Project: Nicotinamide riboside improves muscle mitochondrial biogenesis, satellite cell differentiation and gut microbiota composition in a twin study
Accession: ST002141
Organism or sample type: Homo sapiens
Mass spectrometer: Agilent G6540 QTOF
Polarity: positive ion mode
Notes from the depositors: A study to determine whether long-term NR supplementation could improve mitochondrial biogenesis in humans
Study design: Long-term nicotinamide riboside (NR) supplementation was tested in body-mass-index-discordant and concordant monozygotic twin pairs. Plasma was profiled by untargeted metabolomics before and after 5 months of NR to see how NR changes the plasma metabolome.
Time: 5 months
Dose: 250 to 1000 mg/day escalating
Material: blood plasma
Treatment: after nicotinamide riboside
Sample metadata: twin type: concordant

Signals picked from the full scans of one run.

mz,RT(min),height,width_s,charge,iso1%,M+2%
70.065,6.55,8.4e2,4,-,-,-
115.086,6.55,8.2e2,6,-,-,-
220.067,6.55,6.3e2,4,-,-,-
199.129,6.55,5.9e2,10,-,-,-
133.097,6.55,5.3e2,3,-,-,-
158.092,6.55,4.4e2,4,-,-,-
264.119,6.56,1.0e3,2,-,-,-
566.076,6.56,7.7e2,2,-,-,-
214.058,6.56,4.6e2,2,-,-,-
557.443,6.56,3.9e2,15,-,-,-
439.382,6.57,6.6e2,31,-,-,-
584.473,6.57,4.8e2,10,1,52,-
453.396,6.57,4.1e2,10,-,-,-
123.055,6.57,3.8e2,14,-,-,-
164.092,6.58,1.3e3,3,-,-,-
157.132,6.58,5.6e2,4,-,-,-
644.496,6.58,4.1e2,5,-,-,-
541.451,6.58,3.7e2,6,-,-,-
367.992,6.59,1.8e3,16,-,-,-
389.973,6.59,7.1e2,16,-,-,-
571.458,6.59,4.7e2,9,-,-,-
384.976,6.59,4.0e2,4,-,-,-
212.145,6.60,8.2e2,29,-,-,-
384.351,6.60,8.0e2,6,-,-,-
184.144,6.60,5.3e2,15,-,-,-
340.356,6.60,4.5e2,9,-,-,-
365.107,6.60,3.7e2,5,-,-,-
381.339,6.60,3.7e2,8,-,-,-
259.129,6.61,2.0e3,3,-,-,-
390.981,6.61,1.1e3,9,-,-,-
565.564,6.61,7.5e2,4,-,-,-
229.198,6.61,6.9e2,27,-,-,-
195.186,6.61,5.9e2,11,-,-,-
266.225,6.61,4.8e2,7,-,-,-
208.136,6.61,4.7e2,9,-,-,-
394.165,6.62,1.0e3,18,-,-,-
199.133,6.62,7.5e2,9,-,-,-
312.362,6.62,4.7e2,7,-,-,-
497.427,6.62,3.7e2,15,-,-,-
237.232,6.63,6.1e2,40,-,-,-
109.076,6.64,1.1e3,2,-,-,-
308.293,6.64,8.4e2,20,-,-,-
167.013,6.64,5.0e2,7,-,-,-
145.075,6.64,4.7e2,16,-,-,-
325.201,6.64,4.3e2,5,-,-,-
185.129,6.64,3.8e2,10,-,-,-
142.096,6.65,5.1e2,7,-,-,-
168.121,6.66,6.1e2,4,-,-,-
148.078,6.66,4.3e2,6,-,-,-
111.091,6.66,3.8e2,2,-,-,-
193.143,6.67,9.0e2,5,-,-,-
203.064,6.67,6.5e2,38,-,-,-
124.039,6.67,4.8e2,6,-,-,-
285.297,6.67,4.6e2,10,-,-,-
272.230,6.67,4.4e2,6,-,-,-
382.926,6.67,3.8e2,6,-,-,-
157.061,6.68,1.2e3,20,-,-,-
746.960,6.68,7.2e2,7,-,-,-
351.329,6.69,5.5e2,10,-,-,-
123.055,6.69,4.8e2,7,-,-,-
724.980,6.70,5.7e2,15,1,51,-
139.052,6.71,4.7e2,4,-,-,-
145.985,6.72,6.2e2,2,-,-,-
420.997,6.72,5.9e2,4,-,-,-
311.317,6.72,4.8e2,4,-,-,-
398.978,6.72,4.8e2,6,-,-,-
150.113,6.72,4.1e2,5,-,-,-
455.140,6.73,1.9e3,2,-,-,-
189.087,6.73,1.7e3,4,-,-,-
585.075,6.73,9.4e2,4,-,-,-
435.326,6.73,6.8e2,6,-,-,-
171.076,6.73,5.2e2,5,-,-,-
266.223,6.73,5.2e2,3,-,-,-
208.135,6.73,4.8e2,9,-,-,-
239.065,6.74,1.6e3,2,-,-,-
563.092,6.74,1.2e3,4,1,25,-
261.120,6.74,1.1e3,2,-,-,-
595.045,6.74,8.5e2,4,-,-,-
262.140,6.74,5.2e2,4,-,-,-
584.066,6.74,5.1e2,4,-,-,-
628.499,6.74,4.5e2,27,-,-,-
261.045,6.75,8.5e2,4,-,-,-
227.174,6.75,7.7e2,13,-,-,-
143.083,6.75,4.6e2,7,-,-,-
325.201,6.75,4.6e2,7,-,-,-
223.989,6.76,6.7e2,15,-,-,-
382.377,6.76,6.7e2,5,-,-,-
90.934,6.77,5.7e2,11,-,-,-
146.081,6.77,4.8e2,11,-,-,-
211.143,6.77,3.8e2,4,-,-,-
419.997,6.78,8.7e2,18,-,-,-
571.463,6.78,4.7e2,10,-,-,-
182.962,6.78,4.6e2,10,-,-,-
675.676,6.78,4.3e2,4,-,-,-
144.102,6.78,4.1e2,9,-,-,-
350.326,6.79,1.1e3,23,-,-,-
436.342,6.79,1.1e3,23,-,-,-
316.320,6.79,4.2e2,14,-,-,-
229.201,6.80,6.3e2,4,-,-,-
439.379,6.80,5.1e2,6,-,-,-
358.368,6.80,4.9e2,11,-,-,-
257.221,6.80,4.4e2,5,-,-,-
195.184,6.80,3.8e2,4,-,-,-
227.176,6.81,7.9e2,24,-,-,-
513.421,6.81,4.1e2,8,-,-,-
336.319,6.82,6.5e2,15,-,-,-
424.977,6.82,4.1e2,10,-,-,-
300.209,6.82,4.0e2,8,-,-,-
158.963,6.82,3.7e2,13,-,-,-
111.055,6.83,6.5e2,5,-,-,-
142.098,6.83,5.7e2,15,-,-,-
189.134,6.83,5.4e2,3,-,-,-
205.082,6.84,7.0e2,9,-,-,-
384.400,6.84,5.8e2,19,-,-,-
428.383,6.84,4.9e2,9,-,-,-
266.222,6.84,4.8e2,10,-,-,-
226.179,6.84,3.9e2,9,-,-,-
425.367,6.84,3.8e2,14,-,-,-
244.192,6.85,8.5e2,26,-,-,-
139.049,6.85,5.5e2,7,-,-,-
198.159,6.85,4.7e2,5,-,-,-
193.142,6.86,7.0e2,14,-,-,-
341.898,6.86,5.0e2,5,-,-,-
333.300,6.86,4.6e2,11,-,-,-
384.347,6.87,1.1e3,36,-,-,-
468.965,6.87,5.8e2,7,-,-,-
123.055,6.87,5.1e2,16,-,-,-
498.926,6.87,4.5e2,6,-,-,-
476.951,6.87,3.7e2,5,-,-,-
208.133,6.88,6.2e2,23,-,-,-
114.091,6.88,4.6e2,12,-,-,-
251.157,6.88,4.3e2,7,-,-,-
149.023,6.89,5.9e2,18,-,-,-
125.070,6.89,5.0e2,5,-,-,-
225.130,6.90,6.1e2,5,-,-,-
312.359,6.90,4.1e2,10,-,-,-
702.536,6.90,3.9e2,9,-,-,-
279.158,6.91,5.3e2,5,-,-,-
485.991,6.91,3.9e2,3,-,-,-
413.268,6.91,3.7e2,3,-,-,-
125.987,6.92,6.8e2,5,-,-,-
540.442,6.92,6.7e2,6,-,-,-
152.118,6.92,5.5e2,22,-,-,-
103.050,6.92,4.7e2,21,-,-,-
251.184,6.92,4.6e2,4,-,-,-
382.380,6.93,1.2e3,18,-,-,-
137.069,6.93,4.4e2,8,-,-,-
226.157,6.94,7.1e2,7,-,-,-
227.171,6.94,6.4e2,4,-,-,-
229.198,6.95,4.8e2,20,-,-,-
199.130,6.96,7.9e2,18,-,-,-
200.041,6.97,2.0e3,5,-,-,-
524.067,6.97,6.8e2,3,-,-,-
259.025,6.97,4.8e2,6,-,-,-
373.068,6.98,1.0e3,3,-,-,-
365.066,6.98,9.8e2,5,-,-,-
111.055,6.98,6.0e2,17,-,-,-
556.022,6.98,5.8e2,3,-,-,-
497.425,6.98,5.5e2,12,-,-,-
217.999,6.98,5.1e2,5,-,-,-
318.986,6.98,4.1e2,3,-,-,-
679.509,6.98,3.9e2,7,-,-,-
130.086,6.99,1.3e3,3,-,-,-
168.123,6.99,7.0e2,6,-,-,-
184.144,6.99,5.8e2,4,-,-,-
387.048,6.99,5.7e2,4,-,-,-
243.287,7.00,4.7e2,6,-,-,-
226.160,7.00,4.6e2,4,-,-,-
196.125,7.01,4.0e2,7,-,-,-
276.197,7.05,1.0e3,9,-,-,-
364.341,7.05,9.9e2,4,-,-,-
225.132,7.05,5.2e2,8,-,-,-
312.325,7.06,5.6e2,8,-,-,-
158.964,7.06,5.1e2,6,-,-,-
311.313,7.06,4.6e2,23,-,-,-
279.160,7.06,3.9e2,4,-,-,-
483.410,7.07,9.3e2,4,-,-,-
377.326,7.07,5.7e2,24,-,-,-
336.320,7.08,9.1e2,10,-,-,-
226.181,7.08,4.5e2,6,-,-,-
139.050,7.09,4.6e2,21,-,-,-
308.294,7.10,7.2e2,26,-,-,-
145.076,7.10,5.0e2,19,-,-,-
413.268,7.10,4.7e2,8,-,-,-
211.087,7.11,5.3e2,7,-,-,-
584.473,7.11,5.2e2,20,-,-,-
658.506,7.11,4.0e2,7,-,-,-
136.112,7.12,1.1e3,9,-,-,-
285.299,7.13,5.1e2,9,-,-,-
437.342,7.14,6.4e2,6,-,-,-
316.322,7.14,5.3e2,15,-,-,-
336.314,7.14,4.9e2,4,-,-,-
395.165,7.14,4.2e2,9,-,-,-
172.957,7.14,4.1e2,11,-,-,-
184.985,7.15,1.2e3,10,-,-,-
130.097,7.15,1.1e3,3,-,-,-
116.070,7.15,1.0e3,4,-,-,-
658.512,7.15,6.2e2,17,-,-,-
142.097,7.15,5.9e2,13,-,-,-
267.014,7.15,5.5e2,3,-,-,-
378.324,7.15,4.5e2,11,-,-,-
184.144,7.15,4.3e2,6,-,-,-
242.223,7.16,6.0e2,7,-,-,-
265.015,7.16,5.1e2,3,-,-,-
114.065,7.16,4.2e2,22,-,-,-
123.054,7.16,3.9e2,6,-,-,-
104.070,7.17,1.4e3,6,-,-,-
165.111,7.17,5.4e2,5,-,-,-
644.492,7.17,4.0e2,23,-,-,-
571.458,7.18,5.1e2,12,-,-,-
174.956,7.19,3.8e2,11,-,-,-
226.183,7.20,4.3e2,11,-,-,-
147.055,7.20,4.1e2,5,-,-,-
409.370,7.20,3.8e2,6,-,-,-
279.157,7.21,4.8e2,6,-,-,-
205.083,7.21,3.8e2,4,-,-,-
368.999,7.22,5.4e2,12,-,-,-
212.143,7.23,6.7e2,10,-,-,-
147.076,7.23,5.0e2,14,-,-,-
156.112,7.23,4.6e2,8,-,-,-
181.133,7.23,4.2e2,9,-,-,-
162.113,7.24,5.8e2,9,-,-,-
157.062,7.24,4.1e2,4,-,-,-
210.159,7.24,4.1e2,10,-,-,-
346.010,7.25,7.2e2,15,-,-,-
125.107,7.26,1.7e3,75,-,-,-
358.091,7.26,5.0e2,6,-,-,-
538.539,7.26,3.9e2,16,-,-,-
336.320,7.27,5.6e2,10,-,-,-
358.371,7.27,4.9e2,5,-,-,-
428.340,7.27,4.1e2,7,-,-,-
242.223,7.27,3.8e2,6,-,-,-
129.102,7.29,1.1e3,4,-,-,-
169.094,7.29,6.7e2,3,-,-,-
191.077,7.29,5.7e2,2,-,-,-
565.566,7.29,5.6e2,21,-,-,-
347.137,7.30,9.7e2,2,-,-,-
157.078,7.30,7.2e2,6,-,-,-
247.038,7.31,4.2e2,3,-,-,-
351.328,7.31,3.8e2,7,-,-,-
156.112,7.32,4.5e2,11,-,-,-
123.084,7.33,1.0e3,11,-,-,-
193.142,7.33,7.0e2,22,-,-,-
413.262,7.33,5.9e2,15,-,-,-
288.227,7.33,3.7e2,10,-,-,-
225.133,7.34,5.2e2,8,-,-,-
70.065,7.35,1.9e3,2,-,-,-
571.456,7.35,4.9e2,7,-,-,-
165.111,7.36,6.8e2,4,-,-,-
243.287,7.36,5.7e2,18,-,-,-
384.403,7.36,4.0e2,26,-,-,-
615.486,7.36,3.8e2,10,-,-,-
237.232,7.37,5.7e2,31,-,-,-
182.985,7.38,1.7e3,15,-,-,-
439.383,7.39,6.4e2,19,-,-,-
195.186,7.39,5.3e2,6,-,-,-
340.352,7.39,5.1e2,2,-,-,-
199.142,7.40,4.2e2,3,-,-,-
428.341,7.40,4.1e2,5,-,-,-
90.935,7.40,4.0e2,16,-,-,-
378.325,7.41,4.3e2,7,-,-,-
244.191,7.42,6.8e2,16,-,-,-
322.286,7.42,6.4e2,11,-,-,-
413.267,7.42,5.2e2,13,-,-,-
174.954,7.42,4.6e2,12,-,-,-
600.470,7.42,3.9e2,9,-,-,-
131.929,7.43,4.6e2,5,-,-,-
64.016,7.44,1.2e3,16,-,-,-
145.076,7.44,4.8e2,9,-,-,-
226.159,7.45,6.9e2,12,-,-,-
227.174,7.45,6.5e2,32,-,-,-
129.104,7.45,4.1e2,4,-,-,-
276.119,7.46,1.5e3,2,-,-,-
141.959,7.46,1.3e3,14,-,-,-
308.294,7.46,8.0e2,19,-,-,-
124.039,7.46,4.9e2,6,-,-,-
391.343,7.46,4.3e2,9,-,-,-
172.956,7.47,8.5e2,16,-,-,-
239.150,7.47,6.2e2,7,-,-,-
312.325,7.47,4.3e2,36,-,-,-
139.051,7.48,3.9e2,6,-,-,-
142.096,7.49,6.6e2,7,-,-,-
167.011,7.50,8.7e2,4,-,-,-
226.179,7.50,7.7e2,10,-,-,-
336.324,7.50,6.5e2,7,-,-,-
277.198,7.50,4.2e2,7,-,-,-
114.055,7.51,4.1e2,7,-,-,-
453.399,7.51,3.7e2,12,-,-,-
584.472,7.52,5.5e2,24,-,-,-
377.328,7.52,5.3e2,11,-,-,-
675.676,7.53,4.7e2,45,-,-,-
156.112,7.53,4.6e2,5,-,-,-
137.071,7.53,3.8e2,13,-,-,-
184.984,7.53,3.7e2,4,-,-,-
312.363,7.54,6.1e2,10,-,-,-
355.012,7.55,1.7e3,4,-,-,-
357.009,7.55,1.0e3,2,-,-,-
181.989,7.55,6.1e2,5,-,-,-
211.087,7.55,4.1e2,9,-,-,-
384.402,7.56,7.0e2,25,-,-,-
103.050,7.56,5.2e2,26,-,-,-
203.065,7.56,5.0e2,12,-,-,-
157.133,7.56,4.5e2,15,-,-,-
112.039,7.56,4.4e2,12,-,-,-
123.055,7.56,3.8e2,15,-,-,-
229.199,7.58,8.3e2,8,-,-,-
111.091,7.58,5.3e2,2,-,-,-
468.389,7.59,1.2e3,54,-,-,-
152.036,7.60,1.3e3,4,-,-,-
243.289,7.60,5.6e2,7,-,-,-
311.969,7.60,4.1e2,4,-,-,-
393.291,7.60,3.9e2,12,-,-,-
239.016,7.61,1.2e3,4,-,-,-
350.016,7.61,1.1e3,6,-,-,-
153.033,7.61,9.8e2,4,-,-,-
141.006,7.61,4.6e2,4,-,-,-
112.005,7.61,3.8e2,4,-,-,-
316.321,7.62,4.6e2,7,-,-,-
265.017,7.62,4.0e2,4,-,-,-
600.464,7.62,3.7e2,7,-,-,-
279.162,7.63,5.5e2,4,-,-,-
924.022,7.63,4.7e2,3,-,-,-
143.118,7.65,7.4e2,11,-,-,-
395.357,7.65,5.9e2,21,-,-,-
114.055,7.65,4.8e2,6,-,-,-
658.510,7.65,4.4e2,18,-,-,-
409.371,7.66,4.1e2,8,-,-,-
266.219,7.67,3.9e2,6,-,-,-
458.019,7.68,6.0e2,2,-,-,-
199.126,7.68,5.0e2,6,-,-,-
371.000,7.69,1.2e3,5,-,-,-
697.026,7.69,6.5e2,2,-,-,-
372.995,7.69,5.8e2,2,-,-,-
208.134,7.69,5.2e2,23,-,-,-
263.086,7.69,4.3e2,4,-,-,-
600.472,7.70,3.9e2,6,-,-,-
157.170,7.71,4.8e2,5,-,-,-
272.231,7.71,3.8e2,4,-,-,-
226.181,7.72,4.8e2,4,-,-,-
104.070,7.74,1.2e3,4,-,-,-
364.341,7.74,7.9e2,5,-,-,-
184.985,7.74,5.8e2,6,-,-,-
182.985,7.75,1.2e3,20,-,-,-
347.015,7.75,7.5e2,6,-,-,-
156.076,7.75,6.8e2,9,-,-,-
199.130,7.75,5.0e2,4,-,-,-
322.282,7.75,4.5e2,8,-,-,-
136.112,7.76,7.8e2,10,-,-,-
347.021,7.77,6.3e2,7,-,-,-
227.177,7.77,6.1e2,3,-,-,-
172.956,7.77,5.5e2,16,-,-,-
225.130,7.78,6.6e2,23,-,-,-
142.948,7.78,4.8e2,10,-,-,-
162.126,7.78,4.5e2,8,-,-,-
385.349,7.78,3.9e2,12,-,-,-
239.082,7.79,5.1e2,11,-,-,-
167.013,7.80,6.7e2,13,-,-,-
556.439,7.81,5.8e2,9,-,-,-
413.267,7.81,5.5e2,16,-,-,-
346.010,7.81,4.9e2,24,-,-,-
384.345,7.83,7.6e2,3,-,-,-
428.382,7.84,4.3e2,12,-,-,-
527.434,7.85,5.0e2,11,-,-,-
537.536,7.86,9.6e2,18,1,44,-
358.368,7.86,4.2e2,13,-,-,-
435.322,7.87,8.2e2,75,-,-,-
137.070,7.87,6.1e2,11,-,-,-
227.177,7.87,5.9e2,4,-,-,-
322.283,7.88,4.7e2,7,-,-,-
157.170,7.88,4.6e2,7,-,-,-
195.185,7.89,7.5e2,9,-,-,-
394.165,7.90,1.0e3,15,-,-,-
419.316,7.90,4.2e2,7,-,-,-
193.143,7.91,8.1e2,6,-,-,-
336.322,7.91,5.9e2,16,-,-,-
114.055,7.91,4.1e2,9,-,-,-
384.346,7.92,9.8e2,12,-,-,-
213.196,7.92,4.0e2,5,-,-,-
276.195,7.93,7.9e2,16,-,-,-
227.174,7.93,7.7e2,4,-,-,-
243.289,7.93,5.7e2,16,-,-,-
614.484,7.93,5.5e2,6,-,-,-
165.112,7.93,5.1e2,5,-,-,-
145.076,7.93,4.8e2,10,-,-,-
469.392,7.93,3.9e2,15,-,-,-
276.198,7.94,9.7e2,7,-,-,-
512.414,7.94,8.2e2,12,-,-,-
263.088,7.95,1.8e3,3,-,-,-
382.881,7.95,1.2e3,3,-,-,-
366.909,7.95,1.1e3,3,-,-,-
675.677,7.95,9.8e2,2,-,-,-
218.974,7.95,7.9e2,3,-,-,-
145.985,7.95,7.8e2,10,-,-,-
387.837,7.95,6.9e2,3,-,-,-
203.063,7.95,5.3e2,8,-,-,-
262.889,7.95,5.0e2,4,-,-,-
147.077,7.95,3.9e2,10,-,-,-
59.060,7.95,3.7e2,7,-,-,-
308.915,7.96,1.3e3,4,-,-,-
234.947,7.96,7.0e2,9,-,-,-
